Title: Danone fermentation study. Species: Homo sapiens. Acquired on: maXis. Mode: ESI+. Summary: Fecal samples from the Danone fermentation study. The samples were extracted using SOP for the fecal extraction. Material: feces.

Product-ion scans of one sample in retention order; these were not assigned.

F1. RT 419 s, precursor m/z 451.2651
mz,intensity
451.268,100
435.365,10
164.935,8
449.248,8
159.027,7
431.350,7
362.317,6
416.281,6
449.207,6
155.067,6
448.380,5
371.255,5
205.194,5
233.152,5
351.201,5
121.101,5
140.067,5
163.095,5

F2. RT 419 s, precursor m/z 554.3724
mz,intensity
554.373,100
226.951,4
312.242,4
461.162,4
101.098,4
221.137,4
348.304,4
416.000,4
309.239,4
533.883,4
433.851,3
520.399,3
119.084,3
171.075,3
357.131,3
515.280,3
293.180,3
551.274,3

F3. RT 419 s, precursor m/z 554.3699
mz,intensity
554.372,100
117.089,6
215.146,5
186.126,5
133.085,4
244.166,4
387.326,3
91.055,3
157.123,3
99.077,3
142.937,3
548.504,3
193.141,3
533.371,3
543.883,2
111.115,2
353.209,2
393.217,2

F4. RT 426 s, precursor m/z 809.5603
mz,intensity
809.561,100
337.103,6
175.102,4
365.139,4
133.088,3
445.374,3
158.972,3
422.271,3
805.606,3
806.602,3
415.123,3
329.175,3
338.831,3
381.128,3
807.538,3
479.357,3
510.791,3
620.397,3

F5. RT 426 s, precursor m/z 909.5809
mz,intensity
909.572,100
863.581,12
864.575,12
868.999,9
163.035,7
567.315,7
848.801,7
863.508,6
473.171,6
705.461,6
832.905,6
296.169,6
87.043,6
578.225,6
567.265,5
657.007,5
807.241,5
286.996,5

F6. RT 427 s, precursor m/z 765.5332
mz,intensity
765.534,100
449.304,19
761.561,7
365.140,6
745.370,6
450.304,5
490.150,5
762.420,5
89.059,4
522.797,4
246.869,3
422.202,3
563.392,3
203.180,3
207.101,3
763.518,3
196.130,3
455.217,3

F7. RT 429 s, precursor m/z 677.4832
mz,intensity
677.481,100
365.135,39
337.108,17
366.140,8
308.266,4
338.114,3
675.444,3
457.138,2
187.144,2
254.163,2
674.480,2
307.120,2
385.005,2
458.358,2
611.247,2
81.100,2
141.072,2
293.183,2

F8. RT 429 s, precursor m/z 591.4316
mz,intensity
411.362,100
589.374,20
589.427,20
412.361,15
413.366,7
208.892,5
429.374,5
411.253,5
136.119,5
570.447,5
128.943,4
159.086,4
169.179,4
242.289,4
531.324,4
393.341,4
430.388,4

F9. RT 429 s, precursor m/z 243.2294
mz,intensity
85.103,100
118.922,47
83.083,39
106.055,39
219.982,39
97.061,33
226.072,29
133.973,28

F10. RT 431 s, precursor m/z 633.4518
mz,intensity
633.458,100
631.418,7
631.397,6
381.221,5
89.062,4
226.949,4
613.438,4
227.127,4
337.104,4
563.284,4
428.898,3
158.964,3
583.301,3
630.378,3
142.934,3
283.269,3
500.674,3
516.807,3

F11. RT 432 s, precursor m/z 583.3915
mz,intensity
583.392,100
273.186,4
581.390,4
291.218,4
488.332,3
164.928,3
567.443,3
244.173,3
284.174,3
298.937,3
301.143,3
117.088,3
313.201,3
329.252,2
331.202,2
315.168,2
214.116,2
91.078,2

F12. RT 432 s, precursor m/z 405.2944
mz,intensity
337.097,100
366.719,93
191.112,72
157.125,65
236.011,56
181.194,54
340.257,51
222.880,49
261.112,49
241.182,47
338.114,44
279.157,42
319.258,40
346.243,40
